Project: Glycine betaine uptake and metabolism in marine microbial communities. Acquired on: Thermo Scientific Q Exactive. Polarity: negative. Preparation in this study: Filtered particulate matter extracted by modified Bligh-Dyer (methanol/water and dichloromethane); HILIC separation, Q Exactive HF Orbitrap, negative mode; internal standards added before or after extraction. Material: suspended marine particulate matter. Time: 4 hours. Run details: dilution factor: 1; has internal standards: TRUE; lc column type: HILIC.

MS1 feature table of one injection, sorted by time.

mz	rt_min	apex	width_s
107.0240	2.75	1.9e5	7
165.0186	2.75	1.9e5	13
95.0240	2.75	1.7e5	7
88.0028	2.75	9.2e4	13
132.0557	2.77	6.8e5	5
145.0510	2.77	5.4e5	8
120.0556	2.77	3.8e5	8
90.9702	2.77	3.5e5	27
118.0400	2.77	3.1e5	7
157.0511	2.77	2.9e5	10
60.9667	2.77	2.2e5	9
143.9147	2.77	1.2e5	23
171.0667	2.78	3.1e5	8
133.0510	2.78	2.4e5	18
178.0266	2.78	1.3e5	9
177.0775	2.78	1.2e5	6
180.9574	2.80	3.1e5	36
140.9646	2.80	2.4e5	30
150.0664	2.82	1.9e5	17
124.0506	2.82	1.4e5	8
164.0345	2.83	1.6e5	63
262.9074	2.83	9.9e4	7
184.9374	2.83	9.6e4	11
92.0204	2.83	8.9e4	5
156.9423	2.85	1.2e5	17
74.9926	2.86	4.7e5	26
63.9995	2.86	1.7e5	13
92.0494	2.86	1.5e5	34
246.9299	2.88	2.8e5	32
228.0727	2.88	2.2e5	25
222.9146	2.91	1.3e5	13
124.9904	2.93	6.7e5	24
239.1399	2.93	1.3e5	9
141.0004	2.93	1.1e5	13
91.0209	2.94	4.5e5	8
61.0359	2.94	3.3e5	39
123.9010	2.94	2.1e5	67
96.9589	2.96	3.4e5	17
60.9785	2.96	2.4e5	30
105.9348	2.97	1.2e5	28
146.0237	2.97	1.1e5	7
339.9043	2.99	5.9e5	110
61.0272	3.01	3.1e5	27
61.0047	3.01	2.1e5	14
115.0389	3.01	1.4e5	7
65.0133	3.02	6.1e5	6
82.0399	3.02	5.3e5	10
159.0668	3.02	3.3e5	4
82.0286	3.02	3.3e5	6
118.0401	3.02	2.7e5	3
111.0553	3.02	2.3e5	11
99.0188	3.02	2.1e5	7
95.0239	3.02	1.8e5	8
110.0348	3.02	1.7e5	10
100.0393	3.02	1.3e5	22
228.0686	3.05	2.2e5	19
81.0446	3.05	2.2e5	12
312.9021	3.07	1.6e5	25
60.9671	3.09	1.8e5	9
144.0558	3.09	1.6e5	5
138.0187	3.13	1.5e5	30
61.0169	3.16	2.3e5	16
60.9800	3.18	5.8e5	4
61.0046	3.18	3.0e5	9
228.0660	3.18	1.9e5	15
166.9567	3.18	1.2e5	21
63.9995	3.20	1.4e5	16
121.0284	3.21	3.8e5	55
239.1399	3.21	1.7e5	49
103.9979	3.21	1.0e5	6
105.0447	3.24	6.2e5	5
130.0400	3.24	5.7e5	6
159.0668	3.24	4.6e5	7
133.0509	3.24	3.9e5	7
148.0507	3.24	3.6e5	6
146.9650	3.31	1.9e5	65
80.9156	3.32	1.1e5	12
334.8965	3.34	1.6e5	14
60.8697	3.36	6.9e5	14
118.0400	3.37	3.0e5	10
112.9845	3.37	1.6e5	67
112.9981	3.37	1.3e5	53
60.9570	3.40	2.5e5	13
115.0390	3.40	1.2e5	13
131.0353	3.42	3.7e5	8
171.0666	3.42	3.6e5	6
133.0509	3.42	2.9e5	7
147.0667	3.42	1.9e5	18
175.0618	3.42	1.6e5	9
95.0239	3.42	1.5e5	19
122.0349	3.42	1.5e5	8
61.9911	3.42	1.3e5	8
173.0825	3.42	1.1e5	10
99.9246	3.44	1.2e5	17
141.0005	3.44	1.0e5	19
60.9797	3.45	3.1e5	14
284.2678	3.45	2.7e5	17
166.9567	3.45	1.4e5	11
228.0619	3.47	2.3e5	12
560.8767	3.47	9.5e4	6
81.0446	3.51	1.5e5	20
129.0911	3.51	1.3e5	36
110.0349	3.51	1.2e5	11
111.0553	3.53	2.9e5	14
65.0133	3.53	2.6e5	20
105.9348	3.53	1.4e5	17
169.0524	3.53	8.5e4	5
76.9688	3.58	1.2e5	8
61.0269	3.59	3.2e5	37
228.0593	3.59	1.9e5	8
129.0552	3.61	1.0e5	16
61.0104	3.63	1.5e5	6
214.0768	3.63	1.1e5	9
294.9037	3.64	2.1e5	46
96.0080	3.64	1.2e5	4
146.0238	3.64	1.1e5	28
336.3276	3.64	1.1e5	8
82.0286	3.67	6.0e5	5
92.0242	3.67	5.6e5	8
123.0553	3.67	4.0e5	8
136.0506	3.67	3.5e5	6
163.0617	3.67	3.4e5	8
81.0446	3.67	3.2e5	10
150.0664	3.67	3.1e5	5
159.0668	3.67	2.8e5	5
110.0349	3.67	2.6e5	8
138.0663	3.67	2.3e5	9
125.0346	3.67	1.8e5	7
227.2015	3.67	1.3e5	42
107.0239	3.67	1.3e5	6
102.0549	3.67	1.0e5	10
61.0169	3.69	2.2e5	8
325.1846	3.69	8.9e4	6
145.0510	3.70	6.5e5	8
118.0400	3.70	6.1e5	3
130.0400	3.70	5.3e5	7
105.0447	3.70	5.0e5	8
171.0668	3.70	4.9e5	4
157.0511	3.70	4.5e5	4
121.0508	3.70	4.2e5	7
134.0350	3.70	3.1e5	7
186.0780	3.70	2.9e5	8
162.0665	3.70	1.9e5	7
228.0620	3.70	1.5e5	10
96.0556	3.70	1.4e5	7
60.9736	3.75	2.0e5	15
61.0058	3.78	2.2e5	16
105.9348	3.78	1.2e5	11
154.0865	3.80	1.6e5	8
166.9567	3.81	1.3e5	15
103.9978	3.81	1.0e5	9
112.9981	3.85	1.5e5	28
228.0575	3.86	2.1e5	15
65.0133	3.88	6.3e5	6
145.0509	3.88	5.9e5	4
92.0242	3.88	4.8e5	6
110.9746	3.88	3.9e5	13
100.0392	3.88	1.9e5	9
147.0666	3.88	1.8e5	17
227.2014	3.88	1.7e5	7
102.0548	3.88	1.5e5	8
177.0774	3.88	1.4e5	9
82.9529	3.89	3.3e5	16
146.0238	3.89	1.2e5	8
123.9010	3.91	1.6e5	11
84.9500	3.91	1.2e5	11
312.9020	3.92	8.8e4	7
171.0666	3.94	2.9e5	14
156.9422	3.96	9.9e4	18
184.0067	4.00	1.2e5	7
157.0511	4.02	2.4e5	11
133.0509	4.03	2.4e5	24
228.0593	4.05	1.4e5	12
105.9347	4.05	1.0e5	8
87.0439	4.06	3.7e5	57
186.0063	4.06	2.5e5	19
228.9317	4.11	3.9e5	102
166.9566	4.11	1.4e5	9
146.9651	4.13	8.8e4	8
228.0551	4.14	1.9e5	11
61.0170	4.14	1.8e5	6
325.1847	4.14	1.3e5	15
336.3273	4.14	1.2e5	24
76.9688	4.16	1.1e5	21
65.0133	4.17	3.0e5	5
111.0552	4.17	1.6e5	8
194.9054	4.17	1.4e5	19
107.0239	4.17	9.0e4	17
256.2363	4.19	2.8e5	110
239.1400	4.19	1.2e5	14
99.9246	4.24	1.5e5	30
312.9018	4.24	1.0e5	21
61.9912	4.25	1.3e5	12
157.0511	4.29	6.8e5	5
148.0507	4.29	6.7e5	4
186.0780	4.29	6.1e5	3
159.0667	4.29	5.9e5	7
150.0664	4.29	5.9e5	6
118.0400	4.29	5.7e5	4
123.0553	4.29	5.6e5	5
